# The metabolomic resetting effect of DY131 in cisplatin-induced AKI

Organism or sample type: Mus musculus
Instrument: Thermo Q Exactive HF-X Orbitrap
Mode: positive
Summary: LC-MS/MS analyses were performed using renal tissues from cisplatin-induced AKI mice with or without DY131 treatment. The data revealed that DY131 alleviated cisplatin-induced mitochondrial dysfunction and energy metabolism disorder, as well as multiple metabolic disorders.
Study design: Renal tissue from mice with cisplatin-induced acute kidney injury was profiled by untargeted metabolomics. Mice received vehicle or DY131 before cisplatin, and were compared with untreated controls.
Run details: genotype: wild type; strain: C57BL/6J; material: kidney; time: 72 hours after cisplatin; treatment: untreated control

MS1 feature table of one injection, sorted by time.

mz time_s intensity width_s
240.1 392 6.5e4 5
89.1 392 5.9e4 31
318.2 392 5.7e4 4
282.1 392 4.5e4 6
328.2 392 1.9e4 4
141.1 393 1.7e5 21
310.2 393 5.4e4 8
287.2 393 4.5e4 3
74.0 393 3.3e4 4
231.1 394 2.3e5 5
276.2 394 2.1e5 4
258.1 394 1.6e5 4
92.1 394 1.1e5 4
95.1 394 9.1e4 29
332.1 394 3.7e4 12
214.1 395 1.2e5 11
213.1 395 9.0e4 12
331.1 395 7.2e4 7
288.2 395 6.2e4 8
98.1 395 5.9e4 30
140.1 395 5.8e4 17
280.1 395 5.4e4 6
353.1 395 5.0e4 5
143.1 395 4.5e4 13
419.3 395 3.8e4 10
181.2 395 3.6e4 23
145.1 396 2.4e5 5
141.1 396 1.7e5 9
203.1 396 1.7e5 6
359.1 396 1.4e5 8
151.0 396 1.3e5 7
146.6 396 1.0e5 7
207.0 396 9.9e4 6
527.1 396 6.5e4 4
273.1 396 6.3e4 5
315.1 396 5.8e4 8
358.2 396 4.1e4 4
292.1 396 3.0e4 12
113.1 397 8.8e4 27
239.1 397 5.0e4 13
402.1 397 2.6e4 8
446.1 397 2.6e4 19
243.1 398 8.7e4 7
194.2 398 6.1e4 28
150.0 398 3.3e4 6
271.1 398 3.1e4 25
158.1 398 2.7e4 14
262.1 399 2.9e5 7
200.1 399 2.2e5 8
314.2 399 1.8e5 7
270.1 399 6.9e4 9
142.1 399 4.1e4 16
205.1 399 1.9e5 6
247.1 399 1.6e5 7
187.1 399 1.2e5 6
152.1 399 8.5e4 27
375.1 399 4.2e4 6
159.1 399 4.2e4 4
341.1 400 3.1e5 7
302.2 400 2.0e5 6
177.0 400 1.1e5 6
155.1 400 9.0e4 6
363.1 400 4.7e4 5
218.1 401 3.1e5 4
175.1 401 2.7e5 5
252.1 401 2.3e5 5
137.1 401 1.5e5 28
115.1 401 1.1e5 27
202.1 401 6.9e4 4
318.2 401 4.9e4 5
307.0 401 2.9e4 13
97.1 402 1.4e5 31
225.2 402 8.7e4 17
173.1 403 2.9e5 3
186.1 403 1.8e5 3
127.1 403 1.5e5 3
100.1 403 1.2e5 31
140.0 406 2.7e5 5
86.1 407 3.0e5 5
298.1 407 1.5e5 10
222.1 408 2.6e5 45
208.2 409 3.0e5 43
165.1 410 2.4e5 89
152.0 410 7.2e4 9
168.1 410 9.8e4 6
270.2 410 9.6e4 6
88.0 411 3.4e5 5
155.1 411 2.1e5 4
213.1 411 1.7e5 11
90.1 411 1.6e5 17
91.1 411 1.6e5 10
100.1 411 1.1e5 89
153.1 411 9.0e4 8
307.0 411 7.2e4 4
360.2 411 5.7e4 5
337.1 411 5.3e4 7
359.1 411 4.5e4 7
384.1 411 4.1e4 6
200.1 412 1.2e5 9
273.2 412 1.0e5 5
117.1 412 5.3e4 7
430.2 412 3.7e4 7
275.1 413 2.2e5 5
113.1 413 1.9e5 7
470.1 413 9.7e4 4
265.1 413 7.2e4 4
272.1 413 4.5e4 7
922.2 413 3.5e4 4
361.2 414 2.3e5 3
173.1 414 2.0e5 7
254.0 414 1.8e5 4
303.2 414 1.4e5 5
115.1 414 8.1e4 9
269.1 414 6.8e4 7
215.1 414 4.4e4 6
144.1 414 4.3e4 7
232.1 415 2.1e5 5
186.1 416 2.7e5 5
182.0 416 4.1e4 7
230.1 417 1.9e5 10
214.1 417 1.2e5 3
356.1 417 6.8e4 6
139.1 417 6.5e4 10
261.1 418 3.3e5 5
318.2 418 9.7e4 6
370.1 418 6.7e4 13
364.1 418 4.7e4 6
192.0 419 2.8e5 7
348.1 419 2.1e5 4
89.1 419 2.0e5 4
317.1 419 1.6e5 4
355.0 419 9.0e4 7
107.1 419 6.9e4 7
357.2 419 6.4e4 7
142.1 419 4.4e4 14
808.1 420 2.8e5 4
325.1 420 8.5e4 10
239.1 420 8.4e4 7
307.1 420 7.0e4 10
211.1 420 3.8e4 13
249.1 421 1.0e5 4
105.1 421 5.6e4 25
268.1 421 5.0e4 7
310.2 421 4.8e4 6
485.1 422 1.8e5 3
288.2 422 9.0e4 13
187.1 422 5.8e4 16
224.1 422 5.7e4 3
405.2 422 5.1e4 8
296.1 422 4.8e4 4
365.1 423 1.4e5 8
234.1 423 8.7e4 21
388.2 423 8.1e4 4
343.2 423 2.5e5 7
225.2 423 1.7e5 26
194.1 423 7.6e4 14
381.1 423 6.4e4 9
201.1 423 4.6e4 6
359.1 423 4.6e4 5
167.1 423 3.5e4 18
283.1 424 1.3e5 10
246.1 424 6.9e4 15
274.1 424 3.1e4 15
376.2 425 1.9e5 4
439.1 425 1.8e5 5
314.2 425 1.4e5 6
572.1 425 1.3e5 4
615.3 425 1.2e5 4
310.2 425 4.0e4 6
272.1 425 3.9e4 12
236.1 425 3.7e4 7
151.1 425 2.8e4 11
285.1 426 2.5e5 4
302.2 426 1.2e5 17
305.0 426 5.4e4 5
200.1 426 5.2e4 9
327.0 426 2.9e4 8
82.1 426 2.8e4 21
161.1 427 1.7e5 5
231.1 427 7.8e4 4
345.1 427 6.3e4 4
441.2 427 5.3e4 4
402.2 427 4.3e4 4
298.1 427 4.1e4 14
212.1 427 3.9e4 7
214.1 427 3.0e4 11
197.1 427 2.0e4 41
289.2 428 2.0e5 4
303.1 428 1.5e5 7
288.2 428 9.3e4 6
286.1 429 3.2e5 14
184.1 429 3.2e5 5
264.1 429 3.1e5 4
320.1 429 1.7e5 4
383.2 429 1.0e5 4
221.1 429 9.8e4 7
300.2 429 9.7e4 7
347.2 429 9.4e4 7
203.1 429 8.4e4 10
292.1 429 7.0e4 5
